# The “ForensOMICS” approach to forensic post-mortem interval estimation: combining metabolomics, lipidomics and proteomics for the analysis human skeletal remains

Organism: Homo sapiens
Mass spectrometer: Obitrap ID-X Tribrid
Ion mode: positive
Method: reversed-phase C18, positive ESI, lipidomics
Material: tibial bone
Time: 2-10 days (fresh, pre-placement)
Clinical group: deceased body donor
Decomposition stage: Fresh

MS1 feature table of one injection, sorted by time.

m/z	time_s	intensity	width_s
1024.6788	365	4.7e5	5
483.8794	367	5.7e5	6
419.3532	367	4.7e5	6
980.7757	368	9.9e5	22
672.5779	368	5.0e5	8
876.6951	368	3.6e5	13
1020.7712	368	3.5e5	28
1009.8105	368	3.1e5	19
644.5466	369	3.2e5	11
924.2700	372	9.7e5	4
823.6486	372	6.0e5	40
1008.8063	372	4.9e5	19
1022.7856	372	3.7e5	11
958.7342	372	3.1e5	17
535.4010	372	1.5e6	75
698.5936	372	9.3e5	10
825.6643	372	7.5e5	15
994.7547	372	7.0e5	31
996.7702	372	6.8e5	25
848.6614	372	6.6e5	11
796.6296	372	6.4e5	42
1006.7907	372	6.0e5	16
952.3013	372	5.8e5	4
981.7795	372	5.3e5	20
675.5172	372	4.5e5	10
1004.7748	372	4.2e5	29
985.7361	372	4.1e5	4
1002.7602	372	4.0e5	14
408.3332	372	3.4e5	51
974.7277	372	3.2e5	4
987.7662	372	2.8e5	8
1038.7799	372	2.8e5	31
849.6638	374	3.8e5	13
824.6605	375	1.5e6	15
670.5625	375	9.1e5	11
862.6753	375	3.9e5	15
780.6347	375	3.9e5	30
628.5518	375	3.7e5	11
588.5105	376	1.2e6	6
656.5825	376	6.0e5	7
852.6887	376	5.2e5	11
827.5994	376	4.6e5	12
666.1320	376	3.3e5	7
514.4259	377	1.1e6	7
469.3633	377	5.2e5	9
744.2614	377	4.1e5	5
691.5753	377	4.2e5	5
808.6661	378	6.8e5	12
644.5984	378	4.3e5	7
631.4912	378	3.1e5	7
645.6020	378	3.1e5	5
449.3907	380	4.5e5	8
682.5983	381	8.5e5	6
654.5676	381	1.2e6	7
834.6824	381	8.0e5	6
706.5391	381	7.1e5	5
990.7960	381	5.6e5	13
963.7691	381	4.0e5	17
969.7403	381	4.0e5	8
992.8099	381	3.8e5	15
983.7147	381	3.8e5	2
708.5123	381	3.6e5	12
626.5362	381	3.5e5	7
814.6397	381	3.3e5	8
884.6068	381	3.2e5	3
981.6995	381	3.1e5	6
868.6856	381	3.0e5	9
967.7209	381	3.0e5	5
619.5302	381	2.7e5	7
968.7372	382	3.4e5	18
1065.8485	384	5.2e5	4
722.5486	385	1.7e6	7
703.6694	385	1.2e6	6
371.2657	385	1.0e6	6
840.6539	385	6.6e5	8
788.5323	385	4.8e5	9
888.1110	385	2.7e5	22
704.5181	385	9.0e5	8
703.7922	385	6.1e5	6
685.5663	385	4.6e5	7
728.5653	385	3.7e5	6
1073.8332	386	7.3e5	5
698.3558	386	6.3e5	6
708.8947	386	5.7e5	5
698.3159	386	5.2e5	4
1108.3262	386	4.2e5	6
730.5338	386	3.4e5	6
698.3449	387	1.4e6	6
708.8653	387	1.3e6	6
721.5860	387	8.9e5	6
1076.8400	387	8.7e5	6
726.0595	387	8.4e5	7
1066.8513	387	5.0e5	3
597.7519	387	3.5e5	7
1111.3350	387	3.2e5	6
642.4805	387	3.2e5	10
746.5263	387	3.1e5	11
791.0381	387	3.0e5	7
756.5385	387	9.2e5	11
553.7252	387	6.7e5	3
651.4567	387	5.3e5	6
670.5621	387	4.4e5	14
1141.8204	387	4.3e5	9
794.5479	387	4.0e5	10
824.5303	387	3.6e5	8
532.3853	387	3.5e5	13
741.5313	388	7.6e5	7
787.5279	388	7.0e5	9
945.6521	388	4.6e5	3
733.5563	389	9.2e5	7
793.5456	389	8.7e5	9
823.5284	389	4.6e5	4
409.3729	389	2.7e5	4
698.5938	390	4.0e5	10
799.6491	390	3.6e5	10
939.6897	392	3.1e5	24
808.5861	393	4.1e5	9
824.6611	394	1.6e6	10
834.6820	394	7.8e5	11
724.5077	394	4.8e5	4
751.5732	394	4.3e5	5
797.6319	394	3.5e5	17
1022.7832	394	3.5e5	21
977.7470	394	3.2e5	30
1199.7731	394	3.2e5	5
626.5364	394	2.8e5	13
654.5675	394	1.0e6	13
535.9028	394	7.9e5	42
637.1158	394	3.5e5	7
652.4507	395	2.9e5	5
682.5977	397	1.1e6	6
690.4962	397	1.0e6	34
491.3752	397	8.6e5	43
681.5866	397	8.6e5	19
806.6508	397	7.5e5	17
1004.7757	397	7.4e5	11
652.5520	397	7.1e5	23
700.2354	397	5.7e5	5
976.7453	397	5.2e5	17
822.5743	397	4.6e5	10
838.6765	397	4.5e5	12
829.6805	397	3.4e5	8
844.5873	397	3.4e5	21
887.6106	397	3.3e5	10
789.6160	397	3.0e5	34
1002.7603	397	2.9e5	21
761.5477	397	2.8e5	35
619.5302	397	2.8e5	8
392.3749	397	2.7e5	34
661.5290	399	4.6e5	5
558.4737	399	3.4e5	4
655.5711	399	3.2e5	16
480.4271	399	3.2e5	39
395.3574	400	2.9e5	26
780.5522	400	4.3e5	5
539.0504	401	4.8e5	17
538.4477	401	3.7e5	3
566.4786	402	1.1e6	6
464.3745	402	4.5e5	21
448.3387	402	3.2e5	5
528.4394	402	2.9e5	22
821.5707	403	8.7e5	23
592.4203	403	6.8e5	39
607.4300	403	6.5e5	7
657.5069	403	3.9e5	20
804.6371	403	3.3e5	16
778.6201	403	2.9e5	10
1184.8456	404	3.4e5	20
612.7619	404	3.0e5	32
956.7732	404	2.9e5	11
833.6716	404	3.2e5	18
575.4133	404	2.8e5	3
717.5916	405	1.3e6	7
541.4155	405	3.7e5	27
539.7193	405	2.8e5	20
532.4710	406	1.6e6	6
832.6679	406	6.1e5	11
598.0866	406	3.7e5	24
607.7650	406	3.6e5	10
796.6670	406	3.4e5	10
877.6642	406	3.0e5	70
555.5469	406	2.7e5	3
965.7096	407	7.0e5	28
901.6263	407	6.8e5	4
718.5951	407	5.8e5	7
646.6142	407	4.0e5	7
427.3582	407	3.3e5	4
1097.7968	407	3.2e5	30
890.7074	408	5.3e5	11
943.7224	408	3.3e5	8
803.6014	408	4.1e5	7
795.5602	408	4.1e5	5
923.6386	408	3.9e5	13
395.3571	408	3.0e5	7
786.6446	408	2.9e5	10
999.7912	408	2.9e5	25
652.4499	409	1.3e6	5
586.4393	409	1.3e6	5
700.5724	409	1.1e6	5
798.6453	409	9.1e5	8
916.7237	409	6.9e5	11
932.7195	409	5.1e5	14
604.4980	409	4.9e5	5
812.6607	409	4.4e5	12
559.4392	409	4.3e5	5
888.6930	409	3.6e5	11
794.6511	409	3.4e5	13
822.6829	409	3.2e5	11
784.6287	409	3.2e5	7
722.5554	409	3.1e5	6
804.5679	409	3.0e5	19
680.8073	409	2.8e5	15
827.6798	409	6.0e5	9
602.4437	409	5.9e5	24
607.3919	409	3.3e5	5
994.8254	409	3.0e5	7
690.9975	409	2.7e5	39
651.1222	410	4.5e5	17
640.5882	411	8.1e5	5
580.4303	411	4.8e5	43
1048.8375	411	3.8e5	12
852.6917	412	1.7e6	17
826.6761	412	1.6e6	9
519.0435	412	7.7e5	4
505.8923	412	7.4e5	66
917.7265	412	6.1e5	11
528.4072	412	5.1e5	29
510.4011	412	4.5e5	31
1009.7441	412	4.3e5	28
804.6044	412	3.9e5	12
668.9847	412	3.9e5	15
436.4008	412	3.7e5	36
848.6619	412	3.6e5	31
829.6164	412	3.6e5	11
837.0911	412	3.5e5	22
891.7105	412	3.4e5	25
866.6009	412	3.4e5	5
878.7090	412	3.3e5	8
580.4941	412	3.0e5	7
646.9715	412	3.0e5	29
713.0104	412	2.9e5	27
581.5623	413	3.0e5	5
720.5545	414	5.7e5	6
500.3804	414	3.1e5	62
549.9183	416	1.4e6	41
616.4592	416	1.2e6	40
378.3591	416	1.0e6	34
578.4144	416	6.3e5	10
666.6043	416	4.5e5	6
445.3688	416	3.2e5	5
735.0240	416	3.1e5	23
506.3937	416	3.0e5	43
392.3383	416	2.9e5	66
835.6206	416	2.8e5	19
572.4637	416	2.7e5	36
563.0694	417	8.2e5	31
492.3646	417	3.5e5	13
601.9420	417	1.4e6	40
739.5738	417	9.9e5	5
766.5757	417	5.3e5	5
666.1322	417	3.2e5	33
635.5258	417	3.0e5	5
787.6057	418	3.2e5	9
557.4139	419	1.5e6	44
496.4220	419	1.5e6	10
708.5125	419	1.3e6	24
810.6815	419	1.3e6	8
579.9288	419	1.3e6	36
422.3852	419	1.2e6	12
986.7653	419	1.1e6	23
1000.2884	419	1.1e6	5
999.2898	419	1.1e6	4
466.4113	419	1.0e6	11
594.4460	419	1.0e6	32
680.5832	419	9.8e5	8
483.3772	419	8.8e5	39
782.6506	419	7.1e5	8
809.6699	419	6.5e5	13
660.9868	419	6.4e5	19
436.3643	419	4.8e5	8
963.6899	419	4.8e5	13
509.6998	419	4.1e5	15
717.5194	419	4.0e5	9
665.7979	419	4.0e5	13
622.4408	419	3.6e5	10
702.5013	419	3.6e5	9
519.7121	419	3.0e5	9
887.6103	419	2.9e5	21
864.6240	419	2.9e5	17
651.7912	419	2.9e5	7
612.5052	419	2.8e5	8
598.4533	419	2.8e5	32
642.5156	419	2.7e5	11
536.4046	419	2.7e5	15
998.2890	419	9.1e5	5
510.4373	419	8.5e5	9
716.5541	419	6.7e5	7
1125.8280	419	6.2e5	3
541.4511	419	4.1e5	10
922.6701	419	3.9e5	9
902.6290	419	3.8e5	6
700.5583	419	3.4e5	38
629.5033	419	3.1e5	6
1026.3197	420	6.4e5	4
554.4635	420	5.8e5	5
524.4531	420	4.0e5	19
598.4895	420	3.8e5	9
924.6419	420	2.7e5	6
836.6971	421	1.0e6	9
480.3907	421	3.6e5	34
527.9053	421	1.0e6	44
572.4328	421	8.8e5	41
636.4467	421	5.0e5	11
808.6663	422	1.0e6	18
577.7449	422	8.4e5	32
597.7519	422	3.3e5	15
476.3076	422	3.3e5	44
837.7010	422	5.4e5	9
364.3431	423	5.3e5	34
975.8050	423	2.9e5	17
970.7689	425	1.3e6	6
731.6068	425	9.5e5	9
743.6075	425	4.6e5	5
580.4940	425	3.3e5	8
544.5097	425	2.9e5	6
1008.8054	426	7.4e5	14
747.6017	426	6.4e5	3
1022.7849	426	4.5e5	11
1010.8213	426	4.3e5	9
968.1667	426	2.9e5	11
958.7339	426	1.0e6	9
998.7857	426	5.9e5	8
562.5199	426	4.3e5	7
773.6195	426	4.2e5	23
1020.7691	426	3.5e5	10
895.7408	426	3.4e5	11
933.7211	426	3.0e5	10
836.6601	426	2.9e5	10
982.7898	427	1.1e6	11
780.6351	427	5.5e5	19
770.6127	427	3.3e5	10
1002.7614	427	3.3e5	31
513.5077	427	3.1e5	4
634.5409	427	2.8e5	6
938.7614	429	1.6e6	12
794.6078	429	1.4e6	6
952.7442	429	1.2e6	9
996.7703	429	1.0e6	8
768.5919	429	9.9e5	9
976.7447	429	9.8e5	8
994.7537	429	8.8e5	8
703.5763	429	8.6e5	13
512.5044	429	7.2e5	5
796.6284	429	6.5e5	13
672.5783	429	6.5e5	7
534.4863	429	5.9e5	4
968.7368	429	5.7e5	9
523.3765	429	5.1e5	4
585.4454	429	5.0e5	9
584.5016	429	4.9e5	6
867.7104	429	4.6e5	9
782.6135	429	4.5e5	7
812.6603	429	4.2e5	12
724.5717	429	4.2e5	8
838.6759	429	4.1e5	11
784.6294	429	4.1e5	9
764.5589	429	4.0e5	4
818.2797	429	3.7e5	5
983.7164	429	3.7e5	28
842.6705	429	3.7e5	7
984.8041	429	3.6e5	13
670.5256	429	3.0e5	3
999.7912	429	3.0e5	6
1025.8046	429	2.9e5	8
627.4377	429	2.9e5	9
1000.7408	429	2.8e5	6
822.6453	429	8.5e5	9
1013.8029	429	6.5e5	7
984.7466	429	5.6e5	6
911.7346	429	4.7e5	9
445.3686	429	4.6e5	6
932.7178	429	4.5e5	9
799.6484	429	3.9e5	9
772.5847	429	3.8e5	6
677.5332	429	3.4e5	4
1003.7600	429	3.3e5	6
940.7252	429	3.1e5	7
820.6311	429	2.8e5	6
882.7021	430	6.4e5	9
840.6914	430	4.9e5	9
781.6385	430	3.0e5	13
1038.8177	431	1.3e6	5
1012.7997	431	9.8e5	7
954.7603	431	9.0e5	10
633.5072	431	8.2e5	5
806.6511	431	5.9e5	9
893.7265	431	5.8e5	9
1030.7905	431	3.8e5	13
906.7016	431	3.6e5	5
940.7771	431	3.0e5	11
